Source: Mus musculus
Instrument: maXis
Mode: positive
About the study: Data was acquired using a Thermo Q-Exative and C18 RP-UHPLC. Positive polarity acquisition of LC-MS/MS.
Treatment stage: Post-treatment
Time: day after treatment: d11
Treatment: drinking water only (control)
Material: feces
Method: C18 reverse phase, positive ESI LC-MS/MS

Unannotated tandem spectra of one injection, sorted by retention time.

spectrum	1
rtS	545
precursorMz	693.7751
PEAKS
m=103.0373 i=110
m=117.0897 i=87
m=133.0830 i=65
m=233.1726 i=60
m=313.1915 i=47
m=367.1962 i=52
m=389.2423 i=78
m=393.1988 i=68
m=447.2849 i=56
m=503.3100 i=52
m=535.8113 i=56
m=548.8524 i=45
m=549.3254 i=46
m=563.3641 i=58
m=565.3501 i=45
m=593.3601 i=51
m=621.4052 i=53
m=693.7750 i=999
//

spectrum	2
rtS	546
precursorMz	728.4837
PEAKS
m=99.0767 i=8
m=117.0880 i=13
m=157.1187 i=7
m=175.1299 i=16
m=313.1935 i=10
m=331.2010 i=7
m=389.2443 i=15
m=390.2495 i=7
m=447.2825 i=21
m=448.2909 i=10
m=505.3246 i=11
m=563.3699 i=15
m=668.7531 i=7
m=679.4513 i=9
m=680.4471 i=8
m=724.7766 i=13
m=725.7997 i=8
m=728.4839 i=999
//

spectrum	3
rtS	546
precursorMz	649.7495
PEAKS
m=117.0898 i=42
m=133.0818 i=61
m=157.1202 i=35
m=175.1326 i=25
m=177.1082 i=37
m=313.1909 i=26
m=338.1908 i=29
m=345.1943 i=36
m=407.2147 i=29
m=419.2428 i=30
m=468.2928 i=31
m=477.2950 i=29
m=505.3156 i=46
m=549.3566 i=32
m=646.7270 i=40
m=647.3967 i=42
m=648.1392 i=33
m=649.7473 i=999
//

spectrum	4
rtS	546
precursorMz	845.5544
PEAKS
m=115.0737 i=14
m=133.0825 i=18
m=177.1119 i=14
m=195.1176 i=12
m=333.1827 i=15
m=389.2453 i=20
m=447.2820 i=25
m=449.2647 i=18
m=505.3289 i=13
m=565.3403 i=21
m=621.4066 i=13
m=739.4657 i=25
m=757.5706 i=17
m=797.5125 i=15
m=841.8829 i=24
m=842.2218 i=12
m=842.9012 i=13
m=845.5523 i=999
//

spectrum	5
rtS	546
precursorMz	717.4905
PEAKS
m=115.0723 i=219
m=117.0890 i=408
m=175.1283 i=566
m=233.1713 i=283
m=255.1509 i=225
m=313.1902 i=425
m=331.2026 i=393
m=371.2313 i=201
m=389.2447 i=919
m=390.2446 i=171
m=447.2846 i=999
m=448.2857 i=232
m=505.3260 i=738
m=506.3285 i=200
m=563.3643 i=509
m=564.3679 i=177
m=621.4087 i=393
m=679.4472 i=498
//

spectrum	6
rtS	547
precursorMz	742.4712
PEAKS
m=115.0736 i=30
m=117.0897 i=37
m=144.0757 i=31
m=177.1104 i=24
m=188.1004 i=27
m=221.1355 i=24
m=233.1720 i=28
m=389.2439 i=34
m=447.2852 i=34
m=491.3050 i=29
m=520.8064 i=25
m=549.3236 i=27
m=682.7852 i=30
m=683.1104 i=27
m=697.4423 i=25
m=709.4536 i=29
m=711.4359 i=24
m=742.4708 i=999
//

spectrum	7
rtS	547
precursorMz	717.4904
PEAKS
m=117.0886 i=711
m=157.1193 i=292
m=175.1279 i=345
m=186.1185 i=525
m=233.1694 i=415
m=313.1924 i=277
m=331.2010 i=439
m=371.2319 i=227
m=389.2426 i=999
m=447.2830 i=975
m=448.2864 i=473
m=487.3077 i=216
m=505.3212 i=988
m=506.3228 i=301
m=563.3666 i=581
m=564.3716 i=328
m=621.4029 i=634
m=679.4452 i=595
//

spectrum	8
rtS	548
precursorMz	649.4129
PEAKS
m=87.0403 i=22
m=117.0857 i=48
m=144.0724 i=23
m=175.1319 i=25
m=275.1546 i=20
m=305.1516 i=27
m=361.2091 i=21
m=389.2419 i=38
m=447.2793 i=37
m=476.2703 i=24
m=505.3248 i=30
m=509.2775 i=22
m=550.3552 i=21
m=554.3066 i=22
m=563.3609 i=25
m=625.3682 i=31
m=635.3898 i=21
m=649.4114 i=999
//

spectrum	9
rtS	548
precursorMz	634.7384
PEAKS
m=117.0881 i=42
m=313.1900 i=33
m=349.1719 i=35
m=389.2448 i=37
m=393.2020 i=35
m=421.2295 i=35
m=433.2678 i=54
m=447.2501 i=33
m=507.2996 i=36
m=581.3412 i=31
m=583.3790 i=30
m=631.8930 i=51
m=632.0552 i=44
m=632.1356 i=47
m=632.3893 i=57
m=632.6398 i=60
m=632.7095 i=32
m=634.7363 i=999
//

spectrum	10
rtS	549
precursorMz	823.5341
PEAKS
m=115.0719 i=12
m=117.0877 i=15
m=175.1280 i=18
m=186.1187 i=27
m=233.1671 i=14
m=347.1931 i=13
m=447.2826 i=12
m=505.3262 i=21
m=579.3575 i=17
m=637.3903 i=13
m=812.5093 i=13
m=820.1799 i=25
m=820.5116 i=39
m=820.8459 i=48
m=821.1792 i=21
m=821.5182 i=15
m=821.8334 i=21
m=823.5339 i=999
//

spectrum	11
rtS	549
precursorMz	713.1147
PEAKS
m=115.0742 i=28
m=117.0877 i=32
m=133.0832 i=25
m=144.0737 i=26
m=157.1171 i=23
m=166.0877 i=29
m=177.1093 i=31
m=233.1668 i=27
m=305.1495 i=22
m=405.2314 i=21
m=447.2795 i=25
m=449.2570 i=26
m=454.7650 i=21
m=505.3200 i=23
m=563.3624 i=23
m=581.3336 i=26
m=711.4164 i=28
m=713.1138 i=999
//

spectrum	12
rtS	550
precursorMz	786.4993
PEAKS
m=117.0857 i=36
m=157.1216 i=20
m=175.1270 i=26
m=186.1184 i=32
m=206.1392 i=22
m=233.1725 i=19
m=331.2034 i=21
m=389.2102 i=21
m=389.2412 i=26
m=447.2762 i=20
m=505.2986 i=25
m=563.3478 i=21
m=742.1354 i=25
m=742.8090 i=21
m=743.1351 i=28
m=757.5035 i=38
m=757.9921 i=30
m=786.5002 i=999
//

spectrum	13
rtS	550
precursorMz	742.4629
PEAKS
m=177.1078 i=53
m=233.1701 i=52
m=375.2200 i=52
m=441.2582 i=66
m=447.2827 i=46
m=592.3644 i=52
m=682.4277 i=56
m=682.7632 i=51
m=683.1043 i=49
m=683.7787 i=49
m=698.1064 i=95
m=698.4396 i=91
m=698.7844 i=72
m=699.1214 i=56
m=724.4221 i=58
m=739.4658 i=58
m=740.1110 i=48
m=742.4667 i=999
//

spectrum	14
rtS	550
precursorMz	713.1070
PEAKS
m=115.0717 i=21
m=117.0865 i=18
m=133.0804 i=23
m=144.0706 i=24
m=177.1070 i=26
m=197.1090 i=22
m=233.1670 i=19
m=316.1772 i=17
m=349.1649 i=18
m=363.1816 i=17
m=389.2249 i=25
m=393.1894 i=20
m=396.2253 i=16
m=419.2398 i=25
m=447.2746 i=26
m=534.8275 i=18
m=597.3044 i=17
m=713.1068 i=999
//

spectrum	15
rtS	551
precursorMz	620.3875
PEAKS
m=117.0855 i=44
m=133.0815 i=21
m=157.1146 i=23
m=305.1410 i=24
m=331.1899 i=28
m=342.2028 i=23
m=363.1888 i=26
m=375.2104 i=27
m=389.2355 i=24
m=391.2164 i=25
m=410.2385 i=37
m=447.2788 i=25
m=487.3098 i=24
m=505.3201 i=28
m=539.9858 i=32
m=581.3304 i=23
m=593.3580 i=22
m=620.3860 i=999
//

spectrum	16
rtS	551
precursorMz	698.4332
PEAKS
m=133.0817 i=16
m=166.0855 i=17
m=175.1279 i=25
m=177.1060 i=18
m=191.1199 i=15
m=333.1753 i=17
m=425.2426 i=19
m=432.2454 i=19
m=451.2385 i=18
m=461.2745 i=22
m=491.2585 i=18
m=509.2840 i=17
m=565.3266 i=16
m=595.3348 i=24
m=649.7332 i=22
m=695.4076 i=24
m=695.7392 i=22
m=698.4323 i=999
//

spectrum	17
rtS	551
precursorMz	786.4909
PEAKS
m=115.0724 i=44
m=117.0865 i=43
m=175.1258 i=50
m=215.1412 i=37
m=255.1509 i=37
m=331.1920 i=36
m=375.2100 i=36
m=389.2361 i=74
m=419.2443 i=29
m=447.2740 i=40
m=462.2703 i=42
m=505.3114 i=45
m=535.3275 i=39
m=709.4395 i=47
m=731.7817 i=39
m=742.7831 i=39
m=757.4951 i=54
m=786.4900 i=999
//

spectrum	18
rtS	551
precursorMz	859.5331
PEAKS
m=87.0417 i=20
m=99.0796 i=22
m=117.0886 i=24
m=137.1013 i=18
m=313.1972 i=17
m=445.2631 i=18
m=477.2473 i=23
m=535.2956 i=36
m=651.3910 i=20
m=791.1583 i=28
m=805.4584 i=20
m=805.5035 i=19
m=823.5181 i=20
m=824.0260 i=39
m=856.2306 i=21
m=856.5479 i=17
m=856.8718 i=22
m=859.5341 i=999
//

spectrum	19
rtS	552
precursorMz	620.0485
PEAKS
m=89.0565 i=25
m=115.0682 i=25
m=117.0852 i=43
m=175.1266 i=23
m=305.1422 i=28
m=349.1707 i=36
m=363.1840 i=24
m=389.2307 i=61
m=396.2194 i=26
m=425.2391 i=33
m=447.2730 i=26
m=454.2624 i=23
m=455.9677 i=32
m=477.2820 i=28
m=477.9692 i=25
m=483.2855 i=24
m=539.9854 i=44
m=620.0458 i=999
//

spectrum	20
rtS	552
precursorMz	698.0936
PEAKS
m=89.0554 i=20
m=115.0680 i=20
m=117.0860 i=31
m=133.0786 i=34
m=177.1045 i=32
m=349.1669 i=22
m=382.2048 i=31
m=407.2047 i=21
m=410.2353 i=19
m=447.2563 i=21
m=461.7806 i=20
m=463.2583 i=23
m=469.2696 i=18
m=498.3086 i=22
m=505.3029 i=34
m=679.4172 i=25
m=695.7390 i=18
m=698.0927 i=999
//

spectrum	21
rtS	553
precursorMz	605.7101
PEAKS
m=87.0412 i=30
m=108.0794 i=36
m=117.0852 i=30
m=175.1247 i=36
m=177.1066 i=30
m=233.1606 i=42
m=255.1486 i=26
m=301.1258 i=29
m=313.1816 i=26
m=363.1821 i=55
m=389.2342 i=38
m=435.2419 i=26
m=447.2743 i=28
m=454.7588 i=26
m=463.2584 i=33
m=505.3172 i=38
m=603.0104 i=32
m=605.7074 i=999
//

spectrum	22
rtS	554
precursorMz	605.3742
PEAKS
m=99.0762 i=24
m=117.0853 i=60
m=133.0787 i=19
m=144.0704 i=24
m=177.1072 i=20
m=331.1950 i=29
m=363.1787 i=24
m=389.2347 i=35
m=432.2443 i=18
m=435.2319 i=20
m=447.2756 i=54
m=448.2452 i=18
m=449.2600 i=25
m=490.7862 i=23
m=505.3102 i=23
m=545.3392 i=20
m=563.3447 i=34
m=605.3725 i=999
//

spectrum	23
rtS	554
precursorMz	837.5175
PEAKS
m=108.0784 i=18
m=117.0858 i=23
m=186.1138 i=24
m=371.2215 i=18
m=433.2268 i=22
m=447.2769 i=16
m=563.3536 i=18
m=665.3817 i=19
m=790.8127 i=37
m=791.1443 i=57
m=791.4928 i=23
m=791.8082 i=16
m=808.5177 i=18
m=809.0229 i=20
m=809.5198 i=20
m=835.1721 i=18
m=835.8653 i=18
m=837.5176 i=999
//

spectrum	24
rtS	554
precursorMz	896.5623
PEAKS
m=117.0837 i=52
m=133.0800 i=20
m=151.0769 i=33
m=157.1003 i=15
m=175.1241 i=15
m=177.1017 i=23
m=233.1613 i=20
m=235.1461 i=21
m=313.1861 i=21
m=389.2316 i=21
m=435.2384 i=30
m=563.3516 i=18
m=621.3900 i=20
m=725.4310 i=29
m=776.8224 i=15
m=783.4714 i=20
m=835.5419 i=16
m=896.5630 i=999
//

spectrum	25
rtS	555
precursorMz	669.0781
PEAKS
m=117.0841 i=21
m=133.0804 i=28
m=333.1711 i=16
m=360.1748 i=15
m=389.2001 i=16
m=395.2259 i=16
m=403.2221 i=22
m=405.2273 i=33
m=410.2337 i=17
m=419.2386 i=20
m=447.2739 i=18
m=479.2578 i=20
m=487.3029 i=18
m=493.2682 i=19
m=666.0593 i=28
m=666.3873 i=22
m=667.3726 i=32
m=669.0759 i=999
//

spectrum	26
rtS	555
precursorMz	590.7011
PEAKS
m=117.0865 i=29
m=133.0779 i=52
m=157.1170 i=28
m=239.1392 i=33
m=373.2318 i=30
m=380.2198 i=31
m=389.2288 i=55
m=429.2710 i=33
m=435.2356 i=39
m=439.7621 i=36
m=447.2705 i=101
m=448.2834 i=33
m=505.3116 i=38
m=587.8567 i=76
m=588.0994 i=59
m=588.3515 i=39
m=588.8430 i=37
m=590.6962 i=999
//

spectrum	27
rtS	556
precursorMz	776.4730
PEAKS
m=99.0748 i=33
m=117.0857 i=83
m=133.0797 i=45
m=175.1264 i=64
m=177.1023 i=40
m=313.1785 i=34
m=331.1965 i=47
m=363.1765 i=49
m=389.2307 i=45
m=433.2532 i=59
m=447.2708 i=59
m=549.3361 i=44
m=563.3481 i=43
m=564.3497 i=35
m=621.4009 i=33
m=665.4137 i=42
m=741.4512 i=34
m=776.4703 i=999
//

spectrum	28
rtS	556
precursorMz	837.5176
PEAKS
m=115.0709 i=33
m=117.0834 i=37
m=161.0737 i=34
m=175.1219 i=32
m=186.1173 i=31
m=389.2313 i=39
m=583.3663 i=37
m=641.9080 i=31
m=679.4194 i=38
m=723.4186 i=41
m=757.4662 i=41
m=780.4853 i=31
m=790.7957 i=42
m=791.1441 i=55
m=792.1387 i=29
m=795.5026 i=31
m=808.5180 i=29
m=837.5182 i=999
//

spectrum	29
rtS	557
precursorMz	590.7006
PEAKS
m=115.0701 i=24
m=117.0860 i=23
m=133.0781 i=37
m=371.2259 i=27
m=391.2103 i=21
m=409.7437 i=21
m=439.2593 i=25
m=447.2692 i=53
m=448.2775 i=24
m=503.3120 i=22
m=505.3108 i=25
m=507.2936 i=41
m=563.3513 i=30
m=587.8533 i=25
m=588.0965 i=30
m=588.3597 i=34
m=588.6061 i=29
m=590.6988 i=999
//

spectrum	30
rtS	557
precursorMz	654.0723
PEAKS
m=108.0812 i=36
m=117.0851 i=31
m=133.0810 i=47
m=177.1086 i=27
m=299.1700 i=21
m=333.1743 i=27
m=337.1895 i=26
m=361.2061 i=25
m=374.2165 i=21
m=393.1955 i=22
m=405.2292 i=25
m=431.7471 i=24
m=447.2717 i=36
m=477.2739 i=25
m=651.3856 i=34
m=651.7252 i=27
m=652.0447 i=28
m=654.0701 i=999
//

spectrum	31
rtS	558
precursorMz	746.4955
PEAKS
m=117.0866 i=521
m=157.1154 i=290
m=175.1247 i=525
m=233.1642 i=297
m=313.1850 i=334
m=331.1974 i=436
m=371.2267 i=225
m=389.2367 i=948
m=447.2731 i=999
m=448.2770 i=334
m=503.2919 i=358
m=505.3152 i=795
m=563.3530 i=708
m=619.3761 i=238
m=621.3902 i=515
m=679.4302 i=501
m=698.0894 i=216
m=737.4737 i=347
//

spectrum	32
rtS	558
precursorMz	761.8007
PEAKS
m=757.4870 i=72
m=757.9888 i=999
m=758.4898 i=939
m=758.9928 i=370
m=759.4907 i=164
m=759.9899 i=34
m=761.8013 i=639
//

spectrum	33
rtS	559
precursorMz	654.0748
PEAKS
m=87.0410 i=26
m=89.0564 i=22
m=117.0862 i=37
m=233.1732 i=17
m=313.1837 i=25
m=331.2018 i=18
m=391.2147 i=22
m=396.2194 i=19
m=418.2390 i=18
m=447.2779 i=31
m=454.2575 i=24
m=477.2755 i=21
m=535.3284 i=20
m=567.3105 i=21
m=621.3981 i=18
m=625.3574 i=20
m=651.7141 i=20
m=654.0731 i=999
//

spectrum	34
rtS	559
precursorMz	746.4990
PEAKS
m=99.0769 i=224
m=117.0866 i=825
m=157.1164 i=354
m=175.1257 i=374
m=186.1167 i=323
m=233.1665 i=291
m=313.1864 i=389
m=331.1956 i=579
m=371.2273 i=258
m=389.2366 i=792
m=445.2614 i=360
m=447.2745 i=999
m=505.3148 i=825
m=563.3534 i=714
m=564.3592 i=272
m=621.3937 i=703
m=679.4379 i=484
m=737.4727 i=349
//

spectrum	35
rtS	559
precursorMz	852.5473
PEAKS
m=87.0418 i=10
m=117.0868 i=17
m=157.0965 i=10
m=175.1263 i=22
m=179.1131 i=11
m=347.1946 i=14
m=389.2341 i=17
m=463.2679 i=19
m=505.3109 i=9
m=579.3517 i=12
m=621.3904 i=10
m=637.3878 i=14
m=695.4202 i=11
m=781.5005 i=11
m=811.5089 i=12
m=812.5151 i=10
m=850.2009 i=9
m=852.5477 i=999
//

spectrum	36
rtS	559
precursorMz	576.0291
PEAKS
m=175.1280 i=31
m=215.1597 i=23
m=329.1900 i=23
m=331.1923 i=23
m=333.1723 i=26
m=364.2057 i=27
m=388.2261 i=27
m=389.2369 i=70
m=405.2318 i=28
m=417.2493 i=27
m=445.2596 i=28
m=447.2718 i=50
m=461.2711 i=27
m=463.2600 i=26
m=491.2687 i=27
m=505.3105 i=32
m=561.3351 i=23
m=576.0284 i=999
//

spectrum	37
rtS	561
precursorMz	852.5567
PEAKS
m=99.0762 i=16
m=115.0707 i=14
m=117.0871 i=32
m=331.2023 i=14
m=347.1908 i=18
m=389.2482 i=20
m=447.2773 i=15
m=505.3221 i=12
m=607.3558 i=14
m=637.3948 i=13
m=696.4445 i=15
m=723.4264 i=15
m=785.1316 i=13
m=795.5027 i=14
m=810.1761 i=17
m=810.5084 i=16
m=826.5185 i=13
m=852.5563 i=999
//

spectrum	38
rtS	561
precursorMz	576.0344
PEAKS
m=117.0513 i=38
m=117.0875 i=39
m=133.0902 i=34
m=233.1643 i=38
m=313.1933 i=43
m=347.1969 i=34
m=375.1884 i=38
m=376.2046 i=35
m=389.2393 i=67
m=402.2299 i=42
m=431.2463 i=41
m=447.2810 i=37
m=489.2816 i=40
m=521.3119 i=56
m=533.3369 i=40
m=561.3424 i=34
m=563.3597 i=37
m=576.0336 i=999
//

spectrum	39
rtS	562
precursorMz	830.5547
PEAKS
m=157.1176 i=9
m=175.1315 i=15
m=186.1208 i=8
m=285.1648 i=10
m=313.1937 i=8
m=371.2380 i=8
m=419.2543 i=13
m=447.2839 i=12
m=448.2960 i=9
m=563.3703 i=14
m=593.3799 i=10
m=621.4177 i=8
m=709.4596 i=10
m=717.4589 i=8
m=810.1881 i=11
m=810.5219 i=12
m=810.8624 i=7
m=830.5555 i=999
//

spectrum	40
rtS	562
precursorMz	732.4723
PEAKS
m=101.0919 i=17
m=108.0840 i=19
m=157.1206 i=23
m=232.1253 i=18
m=346.1959 i=17
m=397.2267 i=21
m=447.2802 i=17
m=465.2534 i=19
m=491.7957 i=18
m=521.3262 i=28
m=549.3477 i=33
m=665.4222 i=20
m=678.7613 i=21
m=679.4520 i=17
m=688.1216 i=16
m=729.4296 i=25
m=729.7826 i=20
m=732.4723 i=999
//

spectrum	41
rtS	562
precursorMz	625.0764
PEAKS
m=117.0899 i=27
m=331.2039 i=26
m=363.1964 i=32
m=377.2115 i=27
m=389.2458 i=23
m=431.2652 i=28
m=446.2730 i=23
m=447.2791 i=29
m=477.9826 i=23
m=505.3256 i=33
m=563.3720 i=29
m=605.3868 i=27
m=621.4167 i=25
m=622.0225 i=151
m=622.3835 i=29
m=623.0224 i=63
m=623.3691 i=41
m=625.0720 i=999
//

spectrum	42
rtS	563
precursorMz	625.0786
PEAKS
m=108.0828 i=24
m=115.0764 i=29
m=117.0910 i=20
m=133.0826 i=21
m=175.1294 i=17
m=305.1536 i=31
m=319.1673 i=19
m=331.2024 i=17
m=363.1986 i=16
m=377.2086 i=24
m=389.2495 i=20
m=447.2913 i=28
m=463.2887 i=16
m=609.3810 i=20
m=622.0254 i=99
m=623.0332 i=48
m=623.3729 i=24
m=625.0778 i=999
//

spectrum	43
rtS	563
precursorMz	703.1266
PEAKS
m=89.0577 i=12
m=133.0847 i=18
m=177.1100 i=14
m=349.1809 i=14
m=361.2116 i=18
m=403.2484 i=13
m=405.2487 i=12
m=425.2668 i=14
m=439.2679 i=13
m=461.2835 i=14
m=476.2870 i=15
m=654.7614 i=15
m=667.4188 i=12
m=695.4429 i=11
m=700.1017 i=16
m=700.4395 i=37
m=701.0953 i=15
m=703.1255 i=999
//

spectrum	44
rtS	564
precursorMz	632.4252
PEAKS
m=117.0907 i=754
m=175.1308 i=618
m=305.1553 i=958
m=363.1948 i=999
m=377.2084 i=520
m=389.2482 i=805
m=396.2336 i=856
m=410.2642 i=574
m=425.2593 i=779
m=425.7642 i=513
m=447.2909 i=978
m=479.2773 i=775
m=483.2986 i=527
m=505.3302 i=516
m=512.3218 i=558
m=563.3699 i=835
m=629.7294 i=809
m=630.0639 i=566
//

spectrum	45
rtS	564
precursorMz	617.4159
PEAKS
m=87.0417 i=410
m=117.0895 i=746
m=255.1538 i=482
m=313.1952 i=617
m=319.1686 i=468
m=331.2027 i=453
m=377.2099 i=508
m=389.2479 i=903
m=409.2604 i=438
m=431.2678 i=472
m=432.2668 i=672
m=432.7680 i=417
m=433.2664 i=629
m=435.2536 i=444
m=447.2941 i=999
m=461.2845 i=451
m=563.3764 i=425
m=615.4006 i=744
//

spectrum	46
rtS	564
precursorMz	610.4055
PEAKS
m=117.0903 i=39
m=175.1316 i=40
m=177.1125 i=26
m=233.1712 i=28
m=313.1959 i=43
m=319.1728 i=39
m=347.1988 i=26
m=389.2565 i=25
m=391.2267 i=76
m=395.7513 i=34
m=405.2377 i=26
m=419.2552 i=40
m=424.2742 i=31
m=447.2888 i=56
m=493.2969 i=41
m=505.3318 i=30
m=608.3895 i=25
m=610.4020 i=999
//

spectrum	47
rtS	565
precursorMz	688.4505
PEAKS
m=117.0886 i=23
m=133.0845 i=19
m=177.1104 i=18
m=377.2147 i=16
m=389.2422 i=17
m=403.2479 i=19
m=405.2436 i=17
m=417.7538 i=15
m=419.2555 i=15
m=432.2685 i=15
m=454.2753 i=22
m=565.3438 i=15
m=637.4061 i=15
m=639.7543 i=21
m=640.0991 i=14
m=685.4235 i=26
m=685.7558 i=17
m=688.4500 i=999
//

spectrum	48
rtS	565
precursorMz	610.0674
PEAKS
m=117.0898 i=24
m=175.1274 i=20
m=233.1699 i=15
m=261.1245 i=15
m=305.1499 i=16
m=319.1711 i=15
m=389.2453 i=25
m=391.2273 i=16
m=405.2384 i=18
m=435.2512 i=17
m=447.2873 i=31
m=448.2902 i=16
m=491.3192 i=15
m=493.2877 i=17
m=505.3300 i=45
m=563.3679 i=19
m=591.8704 i=15
m=610.0659 i=999
//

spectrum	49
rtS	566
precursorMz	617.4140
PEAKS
m=117.0879 i=466
m=175.1333 i=472
m=319.1682 i=701
m=351.2182 i=494
m=374.2196 i=568
m=380.2434 i=427
m=389.2476 i=662
m=403.2416 i=672
m=432.2643 i=443
m=433.2729 i=435
m=438.2872 i=648
m=447.2874 i=999
m=461.2835 i=844
m=505.3339 i=413
m=548.3501 i=470
m=551.3332 i=405
m=609.3763 i=396
m=614.7251 i=683
//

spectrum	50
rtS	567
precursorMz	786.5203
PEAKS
m=117.0876 i=10
m=175.1291 i=10
m=233.1701 i=10
m=313.1910 i=7
m=389.2436 i=16
m=447.2816 i=14
m=448.2827 i=8
m=505.3244 i=14
m=563.3641 i=14
m=564.3583 i=7
m=621.4017 i=13
m=679.4482 i=13
m=737.4811 i=9
m=738.4775 i=7
m=766.1507 i=7
m=766.4847 i=12
m=766.8245 i=10
m=786.5215 i=999
//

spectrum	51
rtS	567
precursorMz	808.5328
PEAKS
m=175.1284 i=11
m=233.1707 i=15
m=375.2246 i=14
m=389.2404 i=24
m=433.2707 i=19
m=447.2775 i=18
m=505.3249 i=9
m=621.3977 i=11
m=723.4695 i=14
m=751.4772 i=16
m=751.8134 i=20
m=766.1641 i=25
m=766.4885 i=27
m=766.8110 i=12
m=767.1525 i=12
m=781.5095 i=11
m=805.1768 i=18
m=808.5346 i=999
//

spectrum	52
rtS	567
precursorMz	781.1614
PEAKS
m=115.0723 i=30
m=117.0876 i=49
m=175.1303 i=61
m=186.1226 i=56
m=233.1701 i=44
m=331.2001 i=31
m=389.2417 i=143
m=390.2431 i=30
m=447.2797 i=81
m=448.2856 i=34
m=505.3177 i=59
m=563.3636 i=67
m=621.4089 i=63
m=679.4453 i=56
m=726.7924 i=47
m=737.4833 i=82
m=738.4865 i=30
m=781.1608 i=999
//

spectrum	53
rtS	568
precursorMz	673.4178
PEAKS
m=117.0862 i=17
m=177.1079 i=16
m=191.1229 i=14
m=381.2165 i=15
m=391.2112 i=14
m=393.1952 i=14
m=419.2455 i=13
m=439.2576 i=14
m=491.2967 i=15
m=493.2770 i=14
m=505.2877 i=12
m=621.3877 i=16
m=622.3820 i=13
m=625.3892 i=13
m=670.7426 i=12
m=671.3923 i=15
m=671.9026 i=22
m=673.4161 i=999
//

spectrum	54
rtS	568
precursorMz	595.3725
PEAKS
m=117.0867 i=32
m=133.0834 i=13
m=137.1021 i=14
m=157.1166 i=14
m=353.2189 i=13
m=375.2144 i=13
m=388.2207 i=17
m=389.2337 i=39
m=405.2401 i=16
m=409.2551 i=13
m=417.2393 i=14
m=447.2734 i=29
m=475.2896 i=15
m=505.3125 i=24
m=563.3500 i=16
m=592.0978 i=15
m=592.3743 i=12
m=595.3709 i=999
//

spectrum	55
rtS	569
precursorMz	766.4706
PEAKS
m=99.0752 i=16
m=108.0804 i=18
m=115.0685 i=17
m=117.0856 i=46
m=133.0782 i=31
m=157.1161 i=27
m=175.1254 i=19
m=233.1640 i=16
m=418.2336 i=21
m=498.2951 i=17
m=505.2980 i=15
m=520.2960 i=14
m=673.7501 i=16
m=712.1065 i=17
m=712.4315 i=20
m=719.7504 i=15
m=763.7824 i=18
m=766.4728 i=999
//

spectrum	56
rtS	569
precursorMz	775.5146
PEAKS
m=115.0691 i=229
m=117.0854 i=648
m=157.1147 i=312
m=175.1267 i=313
m=186.1168 i=253
m=233.1639 i=311
m=313.1846 i=231
m=331.1966 i=396
m=389.2332 i=756
m=447.2741 i=999
m=505.3129 i=760
m=563.3519 i=593
m=621.3920 i=627
m=622.3946 i=242
m=679.4312 i=519
m=680.4327 i=229
m=737.4695 i=356
m=752.1226 i=248
//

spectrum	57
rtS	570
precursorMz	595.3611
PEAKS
m=115.0666 i=20
m=117.0842 i=31
m=175.1212 i=15
m=313.1753 i=25
m=388.2215 i=14
m=389.2255 i=60
m=390.2353 i=13
m=391.2041 i=20
m=405.2186 i=15
m=447.2650 i=53
m=475.2831 i=21
m=489.2719 i=17
m=504.7859 i=14
m=505.3047 i=22
m=506.3026 i=14
m=521.2972 i=13
m=563.3465 i=19
m=595.3604 i=999
//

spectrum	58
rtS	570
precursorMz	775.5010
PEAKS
m=115.0695 i=310
m=117.0843 i=871
m=175.1229 i=667
m=186.1119 i=409
m=233.1622 i=498
m=331.1872 i=345
m=389.2268 i=903
m=447.2657 i=999
m=448.2692 i=423
m=505.3052 i=680
m=563.3431 i=820
m=621.3817 i=858
m=622.3824 i=327
m=679.4189 i=679
m=680.4202 i=314
m=737.4578 i=392
m=751.4484 i=474
m=751.7792 i=424
//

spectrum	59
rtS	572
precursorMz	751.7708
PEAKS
m=115.0674 i=18
m=133.0760 i=17
m=166.0754 i=26
m=217.1055 i=17
m=433.7417 i=13
m=449.2404 i=14
m=475.2567 i=13
m=491.2745 i=13
m=505.2789 i=14
m=593.3374 i=14
m=621.3757 i=15
m=637.3654 i=14
m=697.4042 i=20
m=697.7282 i=16
m=707.4151 i=19
m=717.7725 i=16
m=739.4208 i=14
m=751.7725 i=999
//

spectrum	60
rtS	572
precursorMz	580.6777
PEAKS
m=115.0654 i=38
m=117.0823 i=26
m=144.0689 i=19
m=233.1559 i=22
m=331.1781 i=20
m=366.2027 i=31
m=389.2201 i=49
m=405.2104 i=23
m=419.2363 i=26
m=424.7484 i=20
m=447.2587 i=48
m=460.2672 i=19
m=477.2702 i=27
m=505.2930 i=31
m=535.3062 i=18
m=539.2986 i=20
m=563.3344 i=28
m=580.6758 i=999
//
